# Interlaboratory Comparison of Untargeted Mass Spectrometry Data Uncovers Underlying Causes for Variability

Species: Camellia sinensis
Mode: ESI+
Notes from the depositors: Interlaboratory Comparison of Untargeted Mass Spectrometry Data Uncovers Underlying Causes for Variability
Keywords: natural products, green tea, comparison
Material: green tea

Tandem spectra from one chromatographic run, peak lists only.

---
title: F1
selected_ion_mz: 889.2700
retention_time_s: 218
moz: [85.030, 129.055, 147.045, 148.047, 165.056, 279.086, 291.086, 303.049, 304.051, 309.097, 310.100, 311.106, 441.142, 442.136]
h: [7, 9, 65, 4, 5, 10, 14, 62, 10, 100, 17, 5, 10, 4]

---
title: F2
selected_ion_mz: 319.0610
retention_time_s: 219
moz: [125.018, 147.048, 153.010, 155.069, 173.079, 206.016, 226.054, 234.062, 259.077, 263.056, 291.118, 303.147, 304.094, 305.149]
h: [23, 29, 27, 28, 54, 39, 27, 22, 100, 29, 34, 21, 23, 37]

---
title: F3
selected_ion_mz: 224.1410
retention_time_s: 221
moz: [58.065, 79.054, 93.071, 94.072, 97.970, 101.950, 121.065, 122.068, 137.965, 141.959, 142.979, 158.991, 165.055, 166.059]
h: [4, 8, 29, 4, 15, 14, 34, 5, 3, 8, 2, 3, 100, 8]

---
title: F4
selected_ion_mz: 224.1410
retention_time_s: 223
moz: [60.080, 79.053, 91.053, 93.070, 94.073, 97.968, 101.951, 119.049, 121.065, 137.964, 141.936, 141.961, 165.055, 166.057]
h: [5, 9, 4, 32, 3, 14, 12, 4, 37, 4, 3, 5, 100, 15]

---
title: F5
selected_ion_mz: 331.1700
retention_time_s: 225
moz: [137.061, 151.075, 163.075, 189.092, 223.075, 227.107, 253.086, 253.118, 255.102, 281.121, 285.113, 287.127, 288.132, 313.142]
h: [40, 100, 24, 49, 9, 21, 10, 17, 44, 11, 42, 52, 15, 18]

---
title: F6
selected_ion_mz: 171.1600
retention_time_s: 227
moz: [71.930, 72.044, 72.938, 83.086, 89.071, 89.940, 96.963, 97.963, 112.957, 113.962, 128.951, 129.957, 130.967, 152.072]
h: [15, 54, 9, 15, 95, 100, 38, 10, 92, 10, 26, 11, 88, 12]

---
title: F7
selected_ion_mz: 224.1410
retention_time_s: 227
moz: [58.064, 79.055, 91.056, 93.070, 94.074, 97.970, 99.969, 101.950, 119.050, 121.066, 141.959, 165.055, 166.059, 167.066]
h: [4, 9, 4, 31, 3, 21, 3, 13, 4, 40, 9, 100, 12, 3]

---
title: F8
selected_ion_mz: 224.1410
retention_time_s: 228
moz: [58.066, 79.055, 93.071, 94.074, 97.971, 101.950, 119.049, 121.064, 138.972, 141.934, 141.959, 142.974, 165.055, 166.058]
h: [3, 8, 35, 3, 13, 16, 5, 30, 3, 3, 12, 3, 100, 9]

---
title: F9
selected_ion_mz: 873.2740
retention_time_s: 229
moz: [85.029, 129.055, 147.044, 148.048, 165.053, 243.089, 261.079, 279.085, 287.055, 288.059, 291.085, 309.096, 310.101, 441.140]
h: [7, 12, 76, 10, 8, 4, 3, 9, 60, 7, 22, 100, 12, 6]

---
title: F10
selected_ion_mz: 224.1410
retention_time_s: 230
moz: [58.064, 79.055, 91.053, 93.071, 97.968, 101.951, 121.065, 122.068, 138.970, 141.960, 165.055, 166.057, 166.067, 182.959]
h: [3, 8, 3, 29, 15, 11, 26, 5, 3, 10, 100, 6, 3, 3]

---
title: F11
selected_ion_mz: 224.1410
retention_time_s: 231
moz: [58.066, 79.054, 93.071, 97.969, 101.950, 113.966, 119.050, 121.066, 122.064, 138.969, 141.958, 141.967, 165.055, 166.058]
h: [4, 13, 31, 18, 16, 3, 6, 26, 3, 3, 13, 3, 100, 7]

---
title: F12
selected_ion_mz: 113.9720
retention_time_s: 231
moz: [58.066, 59.071, 71.958, 72.937, 75.012, 75.023, 76.025, 77.041, 95.023, 97.038, 100.013, 113.969]
h: [100, 56, 39, 59, 51, 18, 22, 62, 17, 24, 33, 16]

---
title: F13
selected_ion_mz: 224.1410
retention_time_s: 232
moz: [58.066, 60.082, 79.054, 93.070, 97.969, 101.951, 121.065, 137.964, 138.976, 141.959, 142.976, 163.069, 165.055, 166.059]
h: [3, 4, 9, 34, 18, 18, 28, 6, 3, 6, 4, 9, 100, 10]

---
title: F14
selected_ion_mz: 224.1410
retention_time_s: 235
moz: [60.081, 79.051, 79.058, 93.070, 97.969, 101.950, 119.049, 121.065, 141.960, 163.077, 165.055, 166.060, 178.128, 182.964]
h: [3, 9, 2, 33, 15, 14, 5, 27, 8, 3, 100, 11, 3, 4]

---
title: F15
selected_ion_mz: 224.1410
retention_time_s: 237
moz: [60.081, 79.056, 91.055, 93.071, 97.969, 101.950, 119.049, 121.066, 122.068, 137.965, 141.957, 165.055, 166.060, 182.965]
h: [3, 8, 3, 32, 14, 15, 6, 35, 4, 5, 9, 100, 13, 3]

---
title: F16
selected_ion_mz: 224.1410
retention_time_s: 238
moz: [58.064, 79.055, 93.070, 97.970, 101.951, 113.963, 119.053, 121.065, 138.972, 141.958, 165.055, 166.059, 167.065, 182.963]
h: [4, 8, 31, 12, 17, 2, 3, 33, 3, 13, 100, 7, 3, 3]

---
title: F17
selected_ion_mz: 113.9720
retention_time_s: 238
moz: [58.065, 72.936, 76.024, 77.038, 84.041, 87.017, 87.902, 91.001, 91.054, 97.071, 98.980]
h: [18, 57, 12, 100, 23, 18, 13, 22, 14, 23, 26]

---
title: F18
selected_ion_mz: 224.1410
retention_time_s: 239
moz: [58.064, 79.054, 93.070, 97.969, 99.968, 101.950, 121.065, 122.070, 137.963, 141.960, 142.977, 165.055, 166.059, 182.962]
h: [3, 10, 27, 14, 3, 12, 19, 6, 4, 7, 4, 100, 12, 3]

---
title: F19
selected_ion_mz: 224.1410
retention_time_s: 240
moz: [79.055, 91.056, 93.071, 97.970, 101.950, 119.049, 121.065, 137.963, 141.938, 141.961, 154.051, 165.056, 166.058, 182.959]
h: [6, 4, 35, 9, 15, 4, 30, 4, 4, 9, 19, 100, 13, 3]

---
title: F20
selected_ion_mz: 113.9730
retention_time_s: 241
moz: [58.065, 59.077, 62.086, 72.937, 74.962, 75.021, 77.040, 89.038, 91.007, 91.045]
h: [22, 13, 12, 17, 22, 14, 100, 83, 16, 21]

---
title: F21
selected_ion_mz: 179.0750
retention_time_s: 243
moz: [97.969, 97.990, 98.961, 98.982, 100.959, 108.962, 113.963, 118.084, 122.103, 134.071, 136.020, 139.988, 141.959, 164.040]
h: [100, 15, 98, 19, 19, 10, 10, 10, 8, 9, 13, 19, 35, 15]

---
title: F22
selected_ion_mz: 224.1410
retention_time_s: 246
moz: [58.066, 79.056, 93.070, 94.074, 97.969, 101.951, 119.051, 121.065, 122.069, 137.962, 141.958, 165.055, 166.052, 166.063]
h: [5, 5, 38, 3, 14, 13, 4, 29, 4, 3, 5, 100, 3, 4]

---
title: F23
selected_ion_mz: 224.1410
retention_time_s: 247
moz: [58.066, 60.080, 79.054, 91.052, 93.070, 97.969, 101.951, 119.052, 121.065, 138.971, 141.935, 141.959, 165.055, 166.059]
h: [5, 6, 7, 4, 31, 14, 19, 8, 35, 6, 3, 8, 100, 13]

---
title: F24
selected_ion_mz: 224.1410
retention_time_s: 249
moz: [60.081, 79.055, 93.071, 97.969, 101.950, 119.050, 121.064, 122.067, 137.967, 139.039, 141.961, 155.036, 165.055, 166.059]
h: [4, 6, 34, 11, 19, 3, 29, 3, 4, 5, 7, 5, 100, 10]

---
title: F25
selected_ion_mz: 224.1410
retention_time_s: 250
moz: [58.066, 79.054, 93.071, 94.077, 97.969, 101.950, 119.049, 121.065, 138.973, 141.936, 141.958, 142.977, 165.055, 166.059]
h: [2, 3, 31, 2, 15, 17, 4, 29, 3, 3, 7, 4, 100, 6]

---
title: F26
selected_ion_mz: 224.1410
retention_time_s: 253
moz: [58.067, 79.055, 91.055, 93.071, 97.969, 101.951, 119.049, 121.066, 122.068, 138.970, 141.959, 165.055, 166.060, 182.960]
h: [3, 13, 6, 39, 17, 25, 9, 26, 8, 4, 11, 100, 9, 4]

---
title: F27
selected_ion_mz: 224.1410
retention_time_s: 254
moz: [60.082, 79.054, 91.054, 93.071, 94.073, 97.969, 101.950, 119.051, 121.066, 122.068, 141.958, 142.977, 165.055, 166.058]
h: [5, 10, 4, 32, 3, 12, 23, 4, 22, 2, 4, 3, 100, 13]

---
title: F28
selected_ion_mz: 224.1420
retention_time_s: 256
moz: [58.065, 79.054, 93.070, 94.074, 97.968, 101.950, 119.050, 121.065, 138.971, 141.960, 165.055, 166.059, 167.061, 182.964]
h: [4, 7, 37, 4, 11, 20, 6, 32, 3, 10, 100, 6, 6, 5]

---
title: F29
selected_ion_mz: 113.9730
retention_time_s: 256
moz: [59.073, 71.045, 72.939, 75.031, 77.036, 80.050, 82.012, 85.033, 90.050, 91.048, 92.999, 96.083]
h: [100, 11, 28, 17, 87, 28, 25, 20, 27, 9, 16, 9]

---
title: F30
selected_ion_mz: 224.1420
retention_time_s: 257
moz: [58.066, 60.081, 79.055, 91.055, 93.071, 97.968, 101.950, 119.048, 121.065, 141.959, 165.055, 165.087, 166.059]
h: [3, 2, 9, 3, 23, 10, 21, 3, 31, 4, 100, 2, 8]

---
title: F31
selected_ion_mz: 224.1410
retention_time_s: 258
moz: [79.055, 91.054, 93.070, 94.074, 97.968, 101.951, 121.065, 137.965, 138.969, 141.960, 142.977, 165.056, 166.058, 182.961]
h: [10, 3, 32, 4, 11, 21, 33, 5, 4, 11, 4, 100, 9, 5]

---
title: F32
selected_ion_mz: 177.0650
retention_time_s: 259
moz: [56.965, 95.974, 96.937, 96.961, 97.992, 98.962, 109.968, 118.085, 121.065, 133.066, 137.962, 147.046, 149.026, 164.049]
h: [21, 12, 11, 24, 15, 100, 15, 23, 35, 87, 19, 40, 20, 12]

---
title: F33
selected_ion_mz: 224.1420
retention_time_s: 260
moz: [58.065, 60.081, 79.055, 93.071, 97.969, 101.950, 119.049, 121.066, 122.069, 138.970, 141.956, 142.978, 165.056, 166.060]
h: [4, 4, 10, 24, 12, 18, 6, 28, 4, 4, 6, 5, 100, 10]

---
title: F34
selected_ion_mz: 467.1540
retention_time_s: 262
moz: [131.050, 132.052, 145.030, 163.039, 164.044, 165.067, 181.051, 287.091, 287.138, 288.095, 319.081, 320.087]
h: [68, 7, 3, 100, 11, 3, 5, 23, 3, 4, 52, 8]

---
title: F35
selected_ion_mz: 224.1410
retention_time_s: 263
moz: [60.082, 79.054, 93.071, 94.071, 97.968, 101.949, 121.065, 122.069, 138.973, 141.959, 142.978, 165.055, 166.058, 166.067]
h: [5, 13, 32, 3, 6, 19, 26, 4, 3, 4, 4, 100, 10, 4]

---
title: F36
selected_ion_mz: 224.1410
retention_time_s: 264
moz: [79.054, 79.061, 93.070, 97.970, 101.950, 119.049, 121.066, 122.068, 138.972, 141.938, 141.958, 142.976, 165.056, 166.061]
h: [8, 3, 37, 8, 17, 4, 30, 4, 6, 4, 4, 5, 100, 7]

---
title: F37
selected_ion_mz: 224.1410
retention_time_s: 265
moz: [58.066, 60.080, 79.056, 93.071, 97.969, 101.951, 119.049, 121.065, 122.068, 137.965, 141.958, 165.055, 166.059, 182.962]
h: [5, 3, 7, 30, 10, 20, 5, 36, 3, 4, 6, 100, 10, 6]

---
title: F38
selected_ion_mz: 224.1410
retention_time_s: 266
moz: [60.082, 79.054, 91.054, 93.071, 97.969, 101.950, 119.046, 121.065, 122.069, 138.973, 141.959, 165.055, 166.060, 182.962]
h: [5, 5, 5, 25, 9, 21, 4, 27, 3, 3, 4, 100, 8, 3]

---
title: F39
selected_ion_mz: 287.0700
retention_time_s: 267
moz: [123.045, 139.038, 139.050, 139.077, 147.042, 149.016, 153.017, 179.034, 179.072, 207.089, 213.780, 234.140, 249.052, 271.249]
h: [34, 100, 17, 23, 15, 16, 17, 19, 22, 18, 27, 15, 16, 16]

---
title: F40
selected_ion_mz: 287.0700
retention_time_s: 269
moz: [81.069, 117.074, 123.045, 124.039, 139.040, 150.088, 153.049, 157.098, 168.914, 224.822, 249.037, 249.053, 255.143, 271.164]
h: [19, 19, 65, 19, 100, 18, 19, 19, 29, 30, 19, 42, 19, 24]

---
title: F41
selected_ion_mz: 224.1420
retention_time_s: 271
moz: [79.056, 93.070, 97.970, 101.950, 119.051, 121.065, 122.066, 137.965, 138.971, 141.959, 142.977, 154.047, 165.055, 166.055]
h: [6, 26, 14, 20, 5, 27, 3, 3, 4, 11, 5, 4, 100, 7]

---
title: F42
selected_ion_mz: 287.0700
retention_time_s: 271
moz: [73.948, 123.043, 139.041, 147.044, 147.123, 151.033, 163.041, 165.057, 165.912, 205.056, 206.065, 207.073, 245.111, 249.052]
h: [15, 26, 100, 18, 22, 16, 22, 26, 28, 18, 16, 16, 19, 20]

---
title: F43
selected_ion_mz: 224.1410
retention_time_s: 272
moz: [79.054, 93.071, 94.073, 97.970, 101.950, 119.050, 121.065, 137.966, 141.933, 141.960, 142.978, 165.055, 166.058, 182.959]
h: [7, 38, 3, 12, 23, 4, 29, 4, 3, 7, 3, 100, 7, 4]

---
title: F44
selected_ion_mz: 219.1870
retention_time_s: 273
moz: [119.049, 121.100, 133.100, 136.932, 161.133, 175.152, 178.123, 203.143, 204.145]
h: [4, 5, 5, 10, 6, 5, 8, 100, 14]

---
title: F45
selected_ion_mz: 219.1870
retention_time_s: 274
moz: [119.049, 136.931, 161.138, 178.123, 203.144, 204.146, 205.154]
h: [8, 12, 4, 12, 100, 19, 4]

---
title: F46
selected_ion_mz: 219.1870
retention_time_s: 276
moz: [90.055, 118.922, 119.051, 121.103, 135.043, 136.931, 142.066, 157.062, 161.135, 163.039, 178.122, 203.143, 203.178, 204.146]
h: [8, 12, 25, 8, 13, 37, 5, 5, 5, 13, 17, 100, 5, 17]

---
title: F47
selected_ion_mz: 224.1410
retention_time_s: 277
moz: [58.066, 79.054, 93.070, 97.968, 101.950, 119.053, 121.065, 122.070, 137.962, 141.958, 142.976, 165.056, 166.059, 182.962]
h: [4, 9, 26, 11, 27, 5, 37, 4, 3, 6, 4, 100, 8, 3]

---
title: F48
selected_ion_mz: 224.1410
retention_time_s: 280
moz: [58.065, 79.055, 93.070, 97.971, 101.951, 121.066, 121.101, 142.978, 163.149, 165.055, 166.061, 180.175, 208.169, 209.174]
h: [7, 9, 33, 7, 29, 24, 7, 6, 11, 100, 7, 23, 25, 6]

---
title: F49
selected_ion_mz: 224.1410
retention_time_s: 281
moz: [60.081, 79.054, 93.070, 101.951, 121.066, 121.102, 163.071, 163.145, 163.155, 165.055, 166.057, 180.176, 198.186, 208.169]
h: [6, 10, 44, 19, 31, 6, 6, 6, 6, 100, 11, 19, 7, 18]

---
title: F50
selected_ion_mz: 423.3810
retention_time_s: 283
moz: [123.117, 135.122, 161.133, 176.044, 189.166, 193.157, 199.150, 203.179, 215.177, 217.196, 231.018, 291.041, 405.350, 406.350]
h: [19, 16, 16, 20, 18, 18, 15, 27, 22, 22, 29, 48, 100, 24]

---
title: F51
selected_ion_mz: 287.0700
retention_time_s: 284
moz: [139.040, 153.022, 161.052, 163.041, 163.073, 164.067, 167.041, 177.087, 185.895, 186.021, 225.104, 249.047, 249.068, 259.156]
h: [37, 8, 10, 8, 100, 12, 9, 19, 8, 15, 16, 11, 9, 8]

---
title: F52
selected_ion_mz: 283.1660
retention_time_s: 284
moz: [163.072, 177.089, 178.091, 207.098, 208.105]
h: [3, 100, 8, 22, 3]

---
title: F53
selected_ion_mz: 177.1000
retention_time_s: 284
moz: [69.044, 82.039, 95.973, 96.056, 96.940, 97.993, 98.962, 123.067, 135.044, 137.964, 138.061, 139.991, 148.064, 150.077]
h: [62, 13, 23, 61, 18, 18, 100, 24, 15, 19, 9, 25, 27, 16]

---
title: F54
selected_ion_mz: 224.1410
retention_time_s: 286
moz: [79.055, 93.071, 94.074, 97.969, 101.951, 121.066, 122.070, 137.963, 138.973, 141.960, 142.979, 165.056, 166.057, 182.960]
h: [7, 32, 3, 5, 20, 34, 3, 3, 2, 3, 3, 100, 8, 3]

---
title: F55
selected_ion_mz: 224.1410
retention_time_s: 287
moz: [79.055, 93.070, 97.968, 101.950, 119.051, 121.065, 122.069, 137.966, 138.968, 141.959, 142.977, 165.056, 166.055, 182.964]
h: [8, 31, 7, 27, 4, 30, 4, 3, 3, 7, 5, 100, 14, 5]

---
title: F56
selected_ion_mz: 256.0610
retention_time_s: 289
moz: [136.932, 165.978, 167.991, 194.010, 195.012, 196.006]
h: [11, 5, 2, 100, 14, 11]

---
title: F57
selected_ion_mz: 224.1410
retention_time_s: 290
moz: [60.081, 79.054, 93.070, 97.970, 101.951, 119.050, 121.065, 122.067, 137.963, 141.937, 141.962, 142.975, 165.055, 166.058]
h: [4, 6, 26, 6, 21, 5, 38, 3, 4, 3, 3, 4, 100, 8]

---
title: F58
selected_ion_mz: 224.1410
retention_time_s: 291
moz: [58.066, 79.055, 93.071, 97.970, 101.950, 119.051, 121.066, 122.070, 137.964, 141.937, 142.978, 165.056, 166.060, 182.962]
h: [3, 8, 32, 10, 28, 3, 28, 3, 4, 3, 3, 100, 11, 4]

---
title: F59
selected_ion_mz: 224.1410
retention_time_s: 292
moz: [58.066, 60.082, 79.054, 93.070, 94.073, 97.970, 101.950, 119.052, 121.065, 137.962, 141.939, 141.960, 165.056, 166.058]
h: [3, 2, 6, 42, 3, 7, 26, 6, 31, 3, 3, 4, 100, 9]

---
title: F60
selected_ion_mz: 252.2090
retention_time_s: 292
moz: [83.083, 83.092, 98.094, 100.112, 124.114, 125.096, 151.899, 152.110, 153.111, 169.906, 193.085, 194.010, 211.146, 233.100]
h: [12, 10, 14, 18, 41, 17, 12, 100, 31, 53, 43, 94, 13, 10]

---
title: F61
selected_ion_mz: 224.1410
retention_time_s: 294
moz: [58.065, 77.038, 79.054, 91.056, 93.070, 94.075, 97.968, 101.951, 121.065, 141.935, 141.959, 142.974, 165.055, 166.061]
h: [4, 4, 13, 4, 32, 3, 11, 22, 38, 4, 6, 5, 100, 12]

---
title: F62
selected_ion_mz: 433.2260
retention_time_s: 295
moz: [111.044, 155.071, 156.073, 173.081, 217.107, 218.113, 261.133, 345.152, 346.157, 389.180, 390.182]
h: [7, 100, 9, 24, 26, 2, 6, 7, 2, 32, 5]

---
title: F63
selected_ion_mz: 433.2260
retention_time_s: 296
moz: [83.044, 137.134, 147.047, 155.070, 156.077, 173.083, 217.105, 273.043, 345.154, 376.144, 389.180, 389.217, 416.115, 419.317]
h: [15, 9, 18, 100, 9, 30, 28, 9, 12, 11, 51, 9, 9, 16]

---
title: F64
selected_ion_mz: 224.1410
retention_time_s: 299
moz: [58.065, 79.055, 91.053, 93.071, 97.970, 101.950, 119.053, 121.066, 122.069, 137.966, 142.969, 165.055, 166.058, 182.964]
h: [2, 7, 3, 27, 6, 20, 2, 21, 3, 3, 3, 100, 8, 2]

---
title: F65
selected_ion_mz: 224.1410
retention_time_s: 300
moz: [79.056, 91.054, 93.070, 97.969, 101.950, 119.049, 121.066, 122.067, 137.965, 141.935, 141.960, 165.055, 166.060, 182.963]
h: [7, 4, 33, 8, 28, 6, 22, 3, 3, 2, 4, 100, 9, 3]

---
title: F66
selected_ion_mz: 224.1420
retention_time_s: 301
moz: [58.066, 79.055, 93.071, 97.970, 101.951, 119.050, 121.065, 137.965, 138.974, 141.936, 141.960, 165.055, 166.058, 182.965]
h: [4, 6, 27, 4, 17, 4, 32, 4, 3, 3, 3, 100, 5, 3]

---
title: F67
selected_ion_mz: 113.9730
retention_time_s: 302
moz: [58.069, 59.072, 65.085, 72.940, 75.027, 77.037, 77.044, 83.994, 86.052, 89.038, 90.040]
h: [24, 40, 21, 15, 21, 30, 50, 17, 18, 18, 100]

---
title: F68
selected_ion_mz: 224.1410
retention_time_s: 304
moz: [60.080, 79.055, 91.054, 93.070, 94.073, 97.970, 99.972, 101.950, 121.066, 141.961, 142.977, 165.055, 166.058, 182.963]
h: [4, 11, 5, 40, 4, 9, 3, 26, 27, 4, 5, 100, 14, 5]

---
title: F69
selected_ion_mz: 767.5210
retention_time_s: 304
moz: [105.070, 109.103, 145.048, 147.117, 176.152, 189.172, 203.172, 207.172, 217.193, 407.364, 408.358, 408.383, 425.378, 443.384]
h: [15, 14, 13, 16, 13, 14, 15, 27, 53, 100, 17, 24, 57, 20]

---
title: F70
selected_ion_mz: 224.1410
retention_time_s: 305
moz: [58.065, 60.081, 79.055, 91.054, 93.071, 97.970, 101.950, 119.049, 121.065, 122.071, 137.961, 141.957, 165.055, 166.059]
h: [3, 2, 8, 4, 33, 8, 23, 5, 32, 3, 4, 6, 100, 10]

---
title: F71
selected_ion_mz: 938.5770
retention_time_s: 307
moz: [107.085, 168.067, 204.086, 231.100, 303.087, 336.127, 337.133, 341.107, 354.141, 551.257, 621.725, 725.195, 823.238, 909.839]
h: [24, 36, 57, 26, 32, 100, 26, 28, 39, 34, 45, 31, 26, 25]

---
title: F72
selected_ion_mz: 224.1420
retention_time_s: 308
moz: [58.065, 60.080, 79.054, 93.070, 97.969, 101.951, 119.048, 121.065, 138.972, 141.959, 142.976, 165.056, 166.060, 167.059]
h: [4, 4, 9, 31, 5, 24, 2, 26, 3, 4, 3, 100, 14, 3]

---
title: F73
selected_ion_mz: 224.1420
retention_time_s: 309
moz: [58.065, 60.081, 79.054, 91.055, 93.070, 97.970, 101.950, 119.052, 121.065, 122.071, 141.958, 142.978, 165.056, 166.058]
h: [4, 3, 10, 3, 40, 5, 20, 4, 35, 4, 4, 4, 100, 10]

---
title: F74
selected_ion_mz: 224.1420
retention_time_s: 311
moz: [58.066, 79.053, 93.070, 97.971, 101.951, 119.051, 121.066, 137.968, 138.972, 141.935, 141.959, 165.056, 166.059, 187.132]
h: [4, 8, 35, 3, 26, 4, 25, 3, 4, 3, 4, 100, 12, 5]

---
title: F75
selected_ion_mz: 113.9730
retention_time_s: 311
moz: [58.067, 59.081, 69.069, 71.952, 72.933, 74.095, 74.939, 77.039, 90.045, 96.943, 97.015, 98.991, 113.970]
h: [31, 24, 32, 19, 60, 38, 18, 100, 35, 77, 17, 15, 42]

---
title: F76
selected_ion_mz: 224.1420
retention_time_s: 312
moz: [58.066, 79.055, 91.053, 93.070, 97.968, 101.951, 119.048, 121.065, 138.972, 141.961, 142.977, 165.055, 166.057, 187.131]
h: [3, 10, 3, 29, 5, 21, 3, 32, 5, 4, 3, 100, 10, 22]

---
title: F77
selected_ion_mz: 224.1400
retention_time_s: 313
moz: [79.054, 93.071, 94.072, 101.950, 119.049, 121.066, 122.071, 137.963, 165.056, 165.980, 166.057, 193.162, 195.004, 197.017]
h: [11, 32, 4, 23, 4, 32, 3, 3, 100, 5, 13, 5, 14, 3]

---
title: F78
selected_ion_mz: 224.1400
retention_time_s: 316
moz: [60.082, 79.054, 93.071, 95.088, 97.969, 101.949, 109.104, 119.048, 121.066, 141.958, 142.980, 165.055, 166.061, 193.161]
h: [6, 8, 33, 4, 5, 31, 3, 3, 30, 4, 4, 100, 9, 3]

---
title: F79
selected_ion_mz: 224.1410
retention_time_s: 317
moz: [58.065, 79.054, 93.070, 94.074, 95.085, 97.970, 101.951, 119.050, 120.053, 121.066, 141.934, 142.978, 165.055, 166.061]
h: [4, 8, 32, 3, 3, 4, 16, 3, 3, 27, 3, 3, 100, 13]

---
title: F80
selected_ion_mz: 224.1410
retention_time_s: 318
moz: [60.080, 79.054, 93.070, 95.085, 97.969, 101.950, 109.101, 119.048, 121.065, 122.068, 137.962, 138.972, 165.054, 166.058]
h: [5, 8, 35, 5, 5, 21, 4, 5, 26, 4, 4, 4, 100, 13]

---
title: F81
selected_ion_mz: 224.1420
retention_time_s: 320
moz: [79.056, 93.071, 95.087, 97.969, 101.951, 109.103, 119.049, 121.065, 141.961, 142.977, 165.055, 166.058, 175.149, 182.962]
h: [6, 33, 5, 3, 22, 5, 3, 30, 4, 4, 100, 8, 8, 3]

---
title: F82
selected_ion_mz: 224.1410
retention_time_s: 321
moz: [58.064, 79.055, 81.071, 93.069, 95.082, 97.971, 101.950, 109.103, 119.048, 121.065, 142.975, 165.055, 166.058, 175.151]
h: [4, 10, 4, 34, 4, 3, 23, 5, 4, 28, 5, 100, 7, 7]

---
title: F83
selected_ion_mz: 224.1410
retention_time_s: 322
moz: [79.054, 93.071, 95.084, 97.969, 101.951, 109.103, 119.048, 121.066, 138.971, 142.977, 165.055, 166.058, 175.150, 207.030]
h: [8, 34, 3, 3, 27, 5, 4, 27, 5, 5, 100, 9, 6, 4]

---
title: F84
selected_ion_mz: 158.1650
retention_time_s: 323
moz: [56.965, 57.069, 76.933, 91.052, 102.092, 103.095, 115.967, 116.107, 117.960, 119.956, 134.107, 134.975, 140.034, 142.078]
h: [3, 4, 7, 4, 100, 9, 6, 7, 13, 3, 2, 3, 3, 2]

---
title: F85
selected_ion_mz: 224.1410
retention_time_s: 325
moz: [79.054, 93.071, 97.969, 101.115, 101.951, 119.048, 121.066, 122.069, 137.967, 165.055, 166.057, 167.002, 182.960, 207.033]
h: [7, 31, 4, 3, 25, 8, 31, 5, 3, 100, 9, 3, 4, 6]

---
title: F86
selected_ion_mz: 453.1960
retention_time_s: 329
moz: [111.044, 149.024, 155.071, 156.074, 193.048, 194.052, 237.076, 238.082, 281.102, 347.111, 365.126, 409.150, 410.151, 411.153]
h: [6, 4, 100, 9, 36, 4, 66, 9, 17, 4, 11, 76, 17, 3]

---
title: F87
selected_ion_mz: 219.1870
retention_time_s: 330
moz: [92.052, 119.052, 119.086, 136.932, 147.118, 161.133, 163.036, 175.145, 178.122, 203.144, 204.147]
h: [7, 9, 3, 23, 5, 6, 8, 3, 22, 100, 16]

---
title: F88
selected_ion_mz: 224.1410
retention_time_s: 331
moz: [58.064, 79.054, 83.084, 93.071, 97.969, 100.113, 101.115, 101.951, 119.049, 121.066, 142.975, 143.119, 165.056, 166.060]
h: [4, 8, 4, 30, 6, 62, 3, 26, 5, 23, 4, 20, 100, 11]

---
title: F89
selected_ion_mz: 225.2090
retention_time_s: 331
moz: [61.040, 83.086, 93.070, 100.112, 101.116, 101.951, 121.066, 143.119, 144.121, 165.055, 166.058]
h: [2, 9, 6, 100, 9, 6, 4, 32, 3, 13, 3]

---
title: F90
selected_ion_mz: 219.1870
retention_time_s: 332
moz: [90.055, 92.050, 118.922, 119.051, 133.103, 136.931, 163.040, 178.123, 184.099, 202.107, 203.143, 204.144, 204.156, 207.031]
h: [5, 6, 8, 24, 8, 40, 25, 31, 8, 7, 100, 11, 7, 4]

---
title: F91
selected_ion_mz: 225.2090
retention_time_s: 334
moz: [79.055, 83.086, 93.071, 100.113, 101.115, 101.950, 121.065, 142.975, 143.119, 165.055, 166.060]
h: [3, 15, 18, 100, 7, 14, 13, 3, 35, 36, 5]
